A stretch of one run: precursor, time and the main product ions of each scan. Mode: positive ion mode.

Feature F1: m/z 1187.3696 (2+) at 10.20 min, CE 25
strong (>30%): 146.9824 599.5035 649.5193 723.4964 782.5697 832.5855
medium (5-30%): 86.0973 577.5216 773.5118 783.5729

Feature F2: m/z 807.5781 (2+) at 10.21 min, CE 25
strong (>30%): 86.0973 146.9823 184.0741 599.5036 649.5191 723.4965 773.5121 782.5699 832.5860
medium (5-30%): 783.5746

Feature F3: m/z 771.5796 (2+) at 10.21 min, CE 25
strong (>30%): 184.0741
medium (5-30%): 86.0974 146.9825 478.3299 504.3469 599.5042 723.4962 760.5917 782.5670 783.5695

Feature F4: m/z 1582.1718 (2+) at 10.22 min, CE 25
strong (>30%): 86.0973 184.0741 198.0898 504.3463 526.3308
medium (5-30%): 782.5681 832.5829 1176.8701 1201.8792 1582.1588

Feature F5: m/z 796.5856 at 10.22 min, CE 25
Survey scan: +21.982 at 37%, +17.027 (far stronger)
strong (>30%): 184.0741
medium (5-30%): 86.0975 146.9825 504.3466 526.3305 599.5048 649.5201 653.5443 655.5507 782.5687

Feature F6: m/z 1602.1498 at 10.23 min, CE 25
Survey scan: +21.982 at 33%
strong (>30%): 184.0740
medium (5-30%): 810.6036
weak (<5%): 86.0974

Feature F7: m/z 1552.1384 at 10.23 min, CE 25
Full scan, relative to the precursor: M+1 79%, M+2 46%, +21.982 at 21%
strong (>30%): 184.0741 760.5880

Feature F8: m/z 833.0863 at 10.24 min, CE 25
strong (>30%): 146.9823 649.5188 773.5116
medium (5-30%): 86.0973 341.3055 627.5366
weak (<5%): 489.2404

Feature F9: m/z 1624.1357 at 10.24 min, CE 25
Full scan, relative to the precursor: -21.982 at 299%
strong (>30%): 184.0740
medium (5-30%): 86.0973 185.0773 186.0783 649.5191 811.6068 812.6102 832.5854
weak (<5%): 773.5118 810.6036

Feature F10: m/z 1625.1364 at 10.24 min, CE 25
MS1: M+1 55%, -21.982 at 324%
strong (>30%): 184.0740 649.5188 773.5118 832.5853
medium (5-30%): 86.0973 146.9823 185.0774 650.5226 812.6106 833.5889

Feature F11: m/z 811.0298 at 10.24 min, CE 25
strong (>30%): 184.0740
medium (5-30%): 86.0973

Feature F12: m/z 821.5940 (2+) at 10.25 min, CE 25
strong (>30%): 184.0740 649.5192 832.5848
medium (5-30%): 86.0973 146.9823 506.3621 526.3301 773.5112 810.6036 833.5864

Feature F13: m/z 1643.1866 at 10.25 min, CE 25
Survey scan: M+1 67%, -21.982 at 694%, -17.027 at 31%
strong (>30%): 649.5189 773.5119 832.5854
medium (5-30%): 86.0974 146.9824 198.0898 627.5378 650.5228 774.5157 833.5890

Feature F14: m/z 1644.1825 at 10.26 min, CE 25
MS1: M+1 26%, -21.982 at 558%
strong (>30%): 86.0973 146.9824 649.5189 650.5224 773.5119 774.5153 832.5856 833.5887
medium (5-30%): 198.0898 834.5911

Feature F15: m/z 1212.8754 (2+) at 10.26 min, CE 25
strong (>30%): 649.5195 773.5120 782.5696 832.5859
medium (5-30%): 86.0973 146.9824 599.5034 650.5244 723.4969 833.5897

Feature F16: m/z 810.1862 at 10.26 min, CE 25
strong (>30%): 155.8244 168.0400 184.0745 245.2695 428.7981

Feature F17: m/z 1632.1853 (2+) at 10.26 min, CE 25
strong (>30%): 86.0973 184.0740 198.0897 506.3624 526.3311 649.5192 773.5120 832.5839 833.5874 1226.8868

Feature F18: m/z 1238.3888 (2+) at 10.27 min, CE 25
strong (>30%): 649.5186 650.5225 773.5115 832.5850 833.5883
medium (5-30%): 86.0973 146.9823 627.5366 774.5148 834.5906

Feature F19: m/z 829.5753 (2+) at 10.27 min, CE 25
strong (>30%): 506.3636 526.3327 687.4421 829.5765
medium (5-30%): 86.0974 184.0742 627.5375 848.5512 1132.8268 1152.7896

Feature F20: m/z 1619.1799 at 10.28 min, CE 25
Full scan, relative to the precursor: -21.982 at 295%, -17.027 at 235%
strong (>30%): 86.0973 146.9824 625.5196 649.5192 749.5121 773.5121 808.5851 832.5859 833.5887
medium (5-30%): 650.5230

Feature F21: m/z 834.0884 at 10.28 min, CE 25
strong (>30%): 146.9823 650.5220 774.5149
medium (5-30%): 86.0973 628.5404 649.5194
weak (<5%): 341.3061 342.3096 773.5120

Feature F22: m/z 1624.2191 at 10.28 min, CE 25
strong (>30%): 184.0740
medium (5-30%): 86.0973 146.9824 185.0774 186.0785 649.5190 773.5118 811.6063 812.6099 832.5860

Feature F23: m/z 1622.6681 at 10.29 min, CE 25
strong (>30%): 184.0740
medium (5-30%): 86.0973 185.0774 810.6034 811.6066 812.6104

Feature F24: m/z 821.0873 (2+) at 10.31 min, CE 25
strong (>30%): 86.0974 146.9823 184.0742 625.5193 649.5193 749.5133 773.5118 808.5864 832.5865
medium (5-30%): 809.5901

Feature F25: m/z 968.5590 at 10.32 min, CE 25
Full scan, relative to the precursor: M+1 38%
strong (>30%): 649.5195 773.5126 832.5872
medium (5-30%): 86.0974 146.9826 627.5399
weak (<5%): 314.0361 341.3028 650.5207

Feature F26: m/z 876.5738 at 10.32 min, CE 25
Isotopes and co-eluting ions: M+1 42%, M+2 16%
strong (>30%): 146.9824 625.5194 749.5126 808.5859
medium (5-30%): 86.0973 577.5207 603.5371
weak (<5%): 504.3489

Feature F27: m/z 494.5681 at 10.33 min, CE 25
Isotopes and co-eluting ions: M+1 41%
strong (>30%): 494.5677
weak (<5%): 494.3967 494.4323 494.7032 494.7358

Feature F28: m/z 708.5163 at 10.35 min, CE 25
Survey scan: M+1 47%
strong (>30%): 495.2678 551.3306 607.3939 663.4568
medium (5-30%): 439.2055

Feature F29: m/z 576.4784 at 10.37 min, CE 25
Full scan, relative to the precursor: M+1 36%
strong (>30%): 576.4850
medium (5-30%): 120.0345 151.0458 218.0013 301.3387 413.3271 463.1482 540.1505

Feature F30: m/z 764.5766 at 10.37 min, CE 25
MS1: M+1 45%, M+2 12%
strong (>30%): 102.1286
medium (5-30%): 623.5055
weak (<5%): 184.0740

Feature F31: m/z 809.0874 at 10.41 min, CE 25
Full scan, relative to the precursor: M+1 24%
strong (>30%): 146.9823 603.5369 625.5187 749.5115
medium (5-30%): 86.0973
weak (<5%): 465.2394

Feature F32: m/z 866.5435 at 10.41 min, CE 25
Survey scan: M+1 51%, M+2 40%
strong (>30%): 146.9825 625.5200 749.5128 808.5862
medium (5-30%): 86.0974 603.5384 809.5861
weak (<5%): 502.3318 626.5219 750.5165

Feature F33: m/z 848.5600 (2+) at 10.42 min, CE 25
strong (>30%): 184.0742 502.3310 789.4854 848.5608
medium (5-30%): 86.0974 146.9825 162.9563 625.5220 808.5851 809.5931

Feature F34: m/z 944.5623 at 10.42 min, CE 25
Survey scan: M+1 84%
strong (>30%): 146.9825 625.5201 749.5129 808.5861
medium (5-30%): 86.0975 314.0361 603.5361 944.5634

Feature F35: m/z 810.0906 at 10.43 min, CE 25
strong (>30%): 146.9824 604.5405 626.5224 750.5151
medium (5-30%): 86.0973 603.5375 625.5197 749.5126
weak (<5%): 147.9857 184.0741

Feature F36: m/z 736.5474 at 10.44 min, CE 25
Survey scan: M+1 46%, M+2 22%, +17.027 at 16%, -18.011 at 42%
strong (>30%): 184.0744 185.0780 495.2672 551.3290 607.3973 663.4591
medium (5-30%): 175.8280 552.6943

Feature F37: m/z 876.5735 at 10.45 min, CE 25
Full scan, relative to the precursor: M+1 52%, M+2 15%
strong (>30%): 146.9825 625.5196 749.5127 808.5856
medium (5-30%): 86.0974 603.5377

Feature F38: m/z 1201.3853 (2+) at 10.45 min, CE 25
strong (>30%): 625.5195 749.5123 808.5855
medium (5-30%): 86.0974 146.9825 603.5376 626.5236 750.5154 809.5891 1594.1849

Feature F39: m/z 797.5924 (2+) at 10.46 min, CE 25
strong (>30%): 184.0742 628.5411 808.5836
medium (5-30%): 86.0974 146.9823 502.3315 506.3609 625.5201 749.5132 786.6036

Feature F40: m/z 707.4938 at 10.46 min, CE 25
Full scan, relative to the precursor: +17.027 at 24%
strong (>30%): 495.2667 496.2737 551.3305 552.3319 607.3963 608.3996 663.4518 664.4568
medium (5-30%): 230.1917 707.4921

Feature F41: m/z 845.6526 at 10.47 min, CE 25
strong (>30%): 184.0742
medium (5-30%): 786.6055
weak (<5%): 86.0974 787.6033

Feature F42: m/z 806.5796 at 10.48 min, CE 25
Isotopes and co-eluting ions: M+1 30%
strong (>30%): 184.0742 502.3315 506.3629
medium (5-30%): 86.0974 503.3353 507.3675 603.5391 604.5430 663.9449 806.5765

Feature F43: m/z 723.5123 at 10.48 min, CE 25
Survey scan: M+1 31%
strong (>30%): 495.2679 496.2700 551.3285 552.3315 607.3911 608.3927 663.4534 664.4560
medium (5-30%): 234.0805 384.6694

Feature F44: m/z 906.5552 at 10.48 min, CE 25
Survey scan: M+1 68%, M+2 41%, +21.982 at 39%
strong (>30%): 146.9823 625.5187 749.5115 808.5849
medium (5-30%): 86.0970 184.0740 502.3320 603.5376 626.5184 809.5828

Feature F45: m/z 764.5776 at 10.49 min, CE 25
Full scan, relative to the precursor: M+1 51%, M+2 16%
strong (>30%): 102.1286

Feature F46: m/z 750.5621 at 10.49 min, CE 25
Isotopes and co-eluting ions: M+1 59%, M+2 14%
strong (>30%): 88.1130

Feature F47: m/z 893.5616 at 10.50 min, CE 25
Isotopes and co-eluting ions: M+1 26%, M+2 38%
strong (>30%): 146.9823 625.5192 749.5124 808.5855
medium (5-30%): 86.0975 162.9568 603.5388 766.4893 825.5634
weak (<5%): 809.5848

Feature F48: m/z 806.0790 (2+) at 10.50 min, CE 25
strong (>30%): 86.0974 502.3320 506.3639 577.5211 806.0806 824.5460
medium (5-30%): 603.5356 622.4910 663.4376 746.4874

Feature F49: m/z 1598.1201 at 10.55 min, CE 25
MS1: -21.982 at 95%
strong (>30%): 146.9825 184.0742 625.5203 749.5131 808.5864 812.5181
medium (5-30%): 86.0974 603.5379 809.5914 830.4971

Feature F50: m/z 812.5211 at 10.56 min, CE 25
strong (>30%): 184.0741 812.5143
medium (5-30%): 185.0775
weak (<5%): 86.0974 167.9803 463.2246 528.2488 627.5373

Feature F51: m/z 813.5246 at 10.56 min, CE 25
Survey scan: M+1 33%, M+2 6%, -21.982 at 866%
strong (>30%): 184.0741 813.5188
medium (5-30%): 185.0776
weak (<5%): 86.0973 167.9804

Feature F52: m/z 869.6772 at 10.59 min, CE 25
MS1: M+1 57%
strong (>30%): 102.1286 627.5380
medium (5-30%): 341.3064 359.1684
weak (<5%): 184.0743 360.1715

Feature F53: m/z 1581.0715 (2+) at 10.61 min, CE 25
strong (>30%): 812.5197
medium (5-30%): 813.5234
weak (<5%): 90.2772 184.0741 649.5193 790.5387

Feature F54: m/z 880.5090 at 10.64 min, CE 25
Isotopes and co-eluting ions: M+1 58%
strong (>30%): 812.5204
weak (<5%): 463.2247 528.2491

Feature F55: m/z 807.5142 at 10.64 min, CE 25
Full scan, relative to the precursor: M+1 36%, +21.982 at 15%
strong (>30%): 179.9831 184.0742 343.1957 344.1988 764.4672 807.5088
medium (5-30%): 86.0971 477.2287 478.2345 666.5491

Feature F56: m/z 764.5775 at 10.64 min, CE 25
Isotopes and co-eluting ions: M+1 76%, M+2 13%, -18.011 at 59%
strong (>30%): 102.1286
weak (<5%): 623.5038

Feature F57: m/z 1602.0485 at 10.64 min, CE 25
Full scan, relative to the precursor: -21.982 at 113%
strong (>30%): 812.5207
medium (5-30%): 146.9822 1602.0500
weak (<5%): 167.9813 184.0746 528.2451 649.5177 650.5236 813.5276 832.5813

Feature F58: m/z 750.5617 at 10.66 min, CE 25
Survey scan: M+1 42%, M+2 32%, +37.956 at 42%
strong (>30%): 88.1130
medium (5-30%): 184.0741
weak (<5%): 185.0778

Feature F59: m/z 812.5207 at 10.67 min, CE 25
strong (>30%): 184.0740
weak (<5%): 86.0973

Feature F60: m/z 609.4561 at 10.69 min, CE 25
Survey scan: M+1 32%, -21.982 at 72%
strong (>30%): 341.2133 609.4554
medium (5-30%): 291.2303 497.2733
weak (<5%): 313.2766 314.2792 336.2622 496.2727 553.3340 558.7842

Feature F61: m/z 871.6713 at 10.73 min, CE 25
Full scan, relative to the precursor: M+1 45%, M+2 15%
strong (>30%): 184.0742
medium (5-30%): 812.6183
weak (<5%): 86.0976 813.6339

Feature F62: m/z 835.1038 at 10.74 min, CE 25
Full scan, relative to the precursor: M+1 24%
strong (>30%): 146.9824 651.5345 775.5274
medium (5-30%): 86.0973 629.5530
weak (<5%): 491.2551

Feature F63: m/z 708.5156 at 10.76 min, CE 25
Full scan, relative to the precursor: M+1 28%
strong (>30%): 495.2680 551.3305 607.3939 663.4571
medium (5-30%): 439.2019

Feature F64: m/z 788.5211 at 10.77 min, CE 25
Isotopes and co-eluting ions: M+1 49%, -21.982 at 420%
strong (>30%): 788.5198
medium (5-30%): 167.9804 184.0742 185.0777 439.2241 504.2484
weak (<5%): 185.9914 443.2543 508.2820 745.4765

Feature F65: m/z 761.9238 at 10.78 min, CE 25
strong (>30%): 184.0742
medium (5-30%): 185.0777 352.0625 761.9238
weak (<5%): 86.0973

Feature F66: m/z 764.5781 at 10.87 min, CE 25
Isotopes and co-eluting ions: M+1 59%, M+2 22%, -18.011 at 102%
strong (>30%): 102.1286
medium (5-30%): 623.5060

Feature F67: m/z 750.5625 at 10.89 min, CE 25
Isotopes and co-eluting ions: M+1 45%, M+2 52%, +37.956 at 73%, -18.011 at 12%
strong (>30%): 88.1130

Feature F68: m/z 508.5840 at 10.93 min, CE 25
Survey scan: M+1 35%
strong (>30%): 508.5836
weak (<5%): 90.9774 127.1407 127.1513 342.3130 357.2225 456.2440

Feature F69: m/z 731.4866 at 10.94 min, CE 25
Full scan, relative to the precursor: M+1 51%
strong (>30%): 663.4990
medium (5-30%): 184.0745
weak (<5%): 351.2308

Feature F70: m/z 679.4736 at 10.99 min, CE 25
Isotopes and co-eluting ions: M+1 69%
strong (>30%): 78.6657 115.3488 150.5704 175.2982 230.1791 262.4414 301.5305 679.4711

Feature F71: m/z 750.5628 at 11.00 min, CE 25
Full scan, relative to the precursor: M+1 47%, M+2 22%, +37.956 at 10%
strong (>30%): 88.1130

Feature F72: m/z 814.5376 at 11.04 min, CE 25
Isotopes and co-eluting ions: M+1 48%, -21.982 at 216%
strong (>30%): 184.0741 814.5350
medium (5-30%): 167.9801 185.0780 465.2395 530.2637
weak (<5%): 185.9911 467.3741 508.2776 771.4936

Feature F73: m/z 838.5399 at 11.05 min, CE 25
strong (>30%): 184.0741
medium (5-30%): 838.5330
weak (<5%): 86.0973

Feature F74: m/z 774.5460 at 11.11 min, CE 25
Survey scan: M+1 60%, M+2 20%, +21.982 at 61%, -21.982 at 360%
strong (>30%): 120.9669 164.0091 633.5249 731.5021 774.5443
medium (5-30%): 184.0741 307.3012 463.2240 611.5415 651.5347

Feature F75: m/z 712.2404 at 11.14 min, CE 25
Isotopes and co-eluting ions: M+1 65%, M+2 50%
strong (>30%): 98.2586 301.5453
medium (5-30%): 78.6612 95.8864 98.4425 98.5078 100.4457 129.4864 133.0868 312.2429

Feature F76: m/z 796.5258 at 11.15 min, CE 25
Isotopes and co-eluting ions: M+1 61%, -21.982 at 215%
strong (>30%): 796.5250
medium (5-30%): 167.9805 753.4855
weak (<5%): 124.9382 184.0736 185.9914 199.1219 349.2145 523.4735 655.5662

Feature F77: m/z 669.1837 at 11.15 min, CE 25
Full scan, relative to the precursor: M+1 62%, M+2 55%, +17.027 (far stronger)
strong (>30%): 121.0858 283.2617 359.0318 360.0273 361.0265 578.8525

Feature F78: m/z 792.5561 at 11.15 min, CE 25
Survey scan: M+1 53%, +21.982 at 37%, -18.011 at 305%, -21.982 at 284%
strong (>30%): 164.0091 651.5338 792.5513
medium (5-30%): 95.0862 120.9668 184.0747 629.5494 749.5123
weak (<5%): 177.9198 188.1306

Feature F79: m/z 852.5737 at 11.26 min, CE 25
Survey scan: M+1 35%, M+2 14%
strong (>30%): 146.9824 601.5197 725.5127 784.5859
medium (5-30%): 86.0973 184.0742 551.5036 579.5368
weak (<5%): 478.3311

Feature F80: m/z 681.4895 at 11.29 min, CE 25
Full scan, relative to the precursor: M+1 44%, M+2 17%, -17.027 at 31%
strong (>30%): 110.9309 144.8889 227.0838 227.1066 257.0546 348.8204 358.9608 496.2684 522.3648 681.4865

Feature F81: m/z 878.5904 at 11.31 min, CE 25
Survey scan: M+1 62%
strong (>30%): 146.9824 627.5353 751.5277 810.6015
medium (5-30%): 86.0974 605.5530
weak (<5%): 90.0641

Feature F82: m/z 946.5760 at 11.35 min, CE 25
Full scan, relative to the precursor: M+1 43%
strong (>30%): 146.9824 627.5354 751.5283 810.6017
medium (5-30%): 86.0975 605.5518
weak (<5%): 90.0641 314.0364

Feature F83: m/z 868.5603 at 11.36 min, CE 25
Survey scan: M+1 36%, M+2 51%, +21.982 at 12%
strong (>30%): 146.9823 627.5352 751.5279 810.6013
medium (5-30%): 86.0974 605.5520
weak (<5%): 90.0640 184.0737 811.6031 868.5652

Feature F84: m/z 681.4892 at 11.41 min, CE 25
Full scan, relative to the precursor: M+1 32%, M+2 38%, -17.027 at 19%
strong (>30%): 75.9161 103.8868 133.0861 351.2334 552.3393 571.7915 608.3967 681.4853

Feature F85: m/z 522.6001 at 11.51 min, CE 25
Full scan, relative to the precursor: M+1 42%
strong (>30%): 522.5991
weak (<5%): 522.4157 522.4520 522.7466 522.7853

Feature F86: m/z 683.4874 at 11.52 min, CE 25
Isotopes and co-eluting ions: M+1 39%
strong (>30%): 615.4989
weak (<5%): 90.9776

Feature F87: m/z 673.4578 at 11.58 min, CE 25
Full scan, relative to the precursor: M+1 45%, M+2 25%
strong (>30%): 80.9488 615.4982
medium (5-30%): 335.1696
weak (<5%): 133.0869 232.0847 235.7917 247.8399

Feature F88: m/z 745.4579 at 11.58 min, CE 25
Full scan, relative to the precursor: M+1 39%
strong (>30%): 387.1830 615.4986 699.4500
medium (5-30%): 359.2566 363.1830 604.5389
weak (<5%): 129.1226 229.8876 243.1830 305.8237

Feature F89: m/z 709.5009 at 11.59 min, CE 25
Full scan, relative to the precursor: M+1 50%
strong (>30%): 641.5149
medium (5-30%): 552.3379 608.4023 664.4604
weak (<5%): 496.2708

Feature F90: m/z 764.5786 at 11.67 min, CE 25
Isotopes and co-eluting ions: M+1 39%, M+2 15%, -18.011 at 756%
strong (>30%): 102.1286
medium (5-30%): 184.0743 264.2715 623.5054
weak (<5%): 84.9341 113.9913 127.1095 356.0068

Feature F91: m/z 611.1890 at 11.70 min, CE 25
strong (>30%): 313.2744 355.0711 356.0717
medium (5-30%): 239.0959 285.0108 286.0105 299.0622 300.0645 337.2749 575.5058

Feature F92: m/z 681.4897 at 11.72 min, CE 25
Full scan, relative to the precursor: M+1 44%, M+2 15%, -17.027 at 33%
strong (>30%): 89.0610 133.0877 206.0717 218.9548 552.3317 664.4643 681.4846

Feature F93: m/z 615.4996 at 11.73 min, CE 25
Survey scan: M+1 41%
strong (>30%): 615.4932
weak (<5%): 89.0604 103.9602 133.0862 152.8899 153.8677 185.1109 313.2751 336.2230 430.1583

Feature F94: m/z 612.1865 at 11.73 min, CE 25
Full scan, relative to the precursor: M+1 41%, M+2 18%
strong (>30%): 239.0957 355.0709 356.0711 357.0694
medium (5-30%): 285.0110 287.0082 299.0625 301.0598 313.2735 375.0802

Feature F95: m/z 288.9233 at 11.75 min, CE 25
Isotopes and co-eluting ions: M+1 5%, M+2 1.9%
strong (>30%): 90.9775 220.9355

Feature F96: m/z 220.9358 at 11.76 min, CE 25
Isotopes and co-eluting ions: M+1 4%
strong (>30%): 90.9775

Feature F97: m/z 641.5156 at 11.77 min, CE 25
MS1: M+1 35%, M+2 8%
strong (>30%): 641.5117
weak (<5%): 110.9253 144.8812 203.9949 229.0727 337.2742 339.2923 359.2553 563.7069

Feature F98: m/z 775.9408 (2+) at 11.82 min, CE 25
strong (>30%): 352.0627 775.9395 1199.8180
medium (5-30%): 766.9370 1528.9034
weak (<5%): 86.2130 132.9883 184.0753 230.6150 1510.8781

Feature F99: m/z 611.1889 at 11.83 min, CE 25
strong (>30%): 355.0714 356.0716
medium (5-30%): 91.0582 239.0964 240.0959 285.0119 286.0107 299.0631 300.0634 575.5039

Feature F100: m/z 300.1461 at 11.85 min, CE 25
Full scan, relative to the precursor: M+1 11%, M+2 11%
strong (>30%): 300.1454
weak (<5%): 75.0344 83.0865 89.0607 95.0863 133.0870 230.0662 234.9619 265.1797 265.2191

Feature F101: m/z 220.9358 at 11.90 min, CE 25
strong (>30%): 90.9776
weak (<5%): 133.1018 175.1124 203.1075

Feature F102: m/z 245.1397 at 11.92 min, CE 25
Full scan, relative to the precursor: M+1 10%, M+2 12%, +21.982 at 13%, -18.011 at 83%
strong (>30%): 97.1024 125.0966 189.1132 245.1388
medium (5-30%): 83.0865 95.0869 107.0868 113.9650 157.0867 203.1277

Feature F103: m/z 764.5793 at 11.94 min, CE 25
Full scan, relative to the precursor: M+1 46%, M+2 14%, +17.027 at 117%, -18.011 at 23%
strong (>30%): 102.1287
weak (<5%): 262.2561 345.3556 366.0936 492.8329 623.4982

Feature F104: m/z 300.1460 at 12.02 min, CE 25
strong (>30%): 300.1456
weak (<5%): 81.0705 89.0605 95.0863 109.1012 133.0868 234.9613 265.1811 265.2145 283.1902

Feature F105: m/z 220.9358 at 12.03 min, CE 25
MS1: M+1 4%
strong (>30%): 90.9775
weak (<5%): 161.1339 203.1807

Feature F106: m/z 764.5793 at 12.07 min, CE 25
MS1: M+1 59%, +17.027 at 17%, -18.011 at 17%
strong (>30%): 102.1286
weak (<5%): 110.9339 170.1415 318.0065 465.3574 493.3928 623.5106

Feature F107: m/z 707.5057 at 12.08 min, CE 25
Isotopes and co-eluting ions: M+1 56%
strong (>30%): 110.9291 261.1371 278.8971 355.2000 393.1045 707.5002
medium (5-30%): 176.1857 227.9008 263.9267 325.8246

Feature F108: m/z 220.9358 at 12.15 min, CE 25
strong (>30%): 90.9776
weak (<5%): 161.1320

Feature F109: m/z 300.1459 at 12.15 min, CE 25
strong (>30%): 300.1459
weak (<5%): 75.0384 89.0605 114.9495 133.0871 148.9388 201.7832 247.1004 262.3271 265.1812

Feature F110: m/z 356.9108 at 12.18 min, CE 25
strong (>30%): 90.9776 220.9355 288.9246
medium (5-30%): 109.1022 111.8787 228.2298 311.2951

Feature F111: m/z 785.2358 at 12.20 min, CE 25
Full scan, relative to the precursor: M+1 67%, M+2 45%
strong (>30%): 184.0741
medium (5-30%): 110.9320 177.2165 761.0220

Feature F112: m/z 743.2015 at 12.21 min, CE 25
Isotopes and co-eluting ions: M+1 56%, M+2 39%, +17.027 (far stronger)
strong (>30%): 167.0564 299.0639 300.0641 301.0610 359.0315 360.0327 361.0262
medium (5-30%): 91.0582 133.1566 258.0988

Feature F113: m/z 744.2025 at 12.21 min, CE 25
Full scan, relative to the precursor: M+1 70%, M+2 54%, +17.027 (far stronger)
strong (>30%): 91.0585 184.0728 195.0999 299.0623 300.0615 355.0710 359.0286 487.3428 489.3592 571.4708

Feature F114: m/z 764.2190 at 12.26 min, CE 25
strong (>30%): 102.1287 184.0751 299.0631 300.0642 301.0613 302.0618 303.0605 361.0284 363.0261 419.0333

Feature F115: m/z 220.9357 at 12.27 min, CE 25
strong (>30%): 90.9776
weak (<5%): 203.1078

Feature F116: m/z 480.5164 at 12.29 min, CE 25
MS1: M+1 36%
strong (>30%): 480.5158
weak (<5%): 120.1236

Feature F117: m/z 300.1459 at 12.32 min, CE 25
strong (>30%): 300.1455
weak (<5%): 89.0607 109.1018 133.0868 153.1594 225.1514 265.1811 265.2166

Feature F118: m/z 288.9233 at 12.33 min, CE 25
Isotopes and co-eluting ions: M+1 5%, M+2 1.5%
strong (>30%): 90.9776 220.9355

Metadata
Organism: Mus musculus
Acquired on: Thermo Q Exactive Plus Orbitrap
Genotype: LBP overexpression knock-in (LBP KI/KI)
Method: positive mode, reversed phase C18
Treatment: high-fat diet
Material: liver
Time: 16 weeks
Sample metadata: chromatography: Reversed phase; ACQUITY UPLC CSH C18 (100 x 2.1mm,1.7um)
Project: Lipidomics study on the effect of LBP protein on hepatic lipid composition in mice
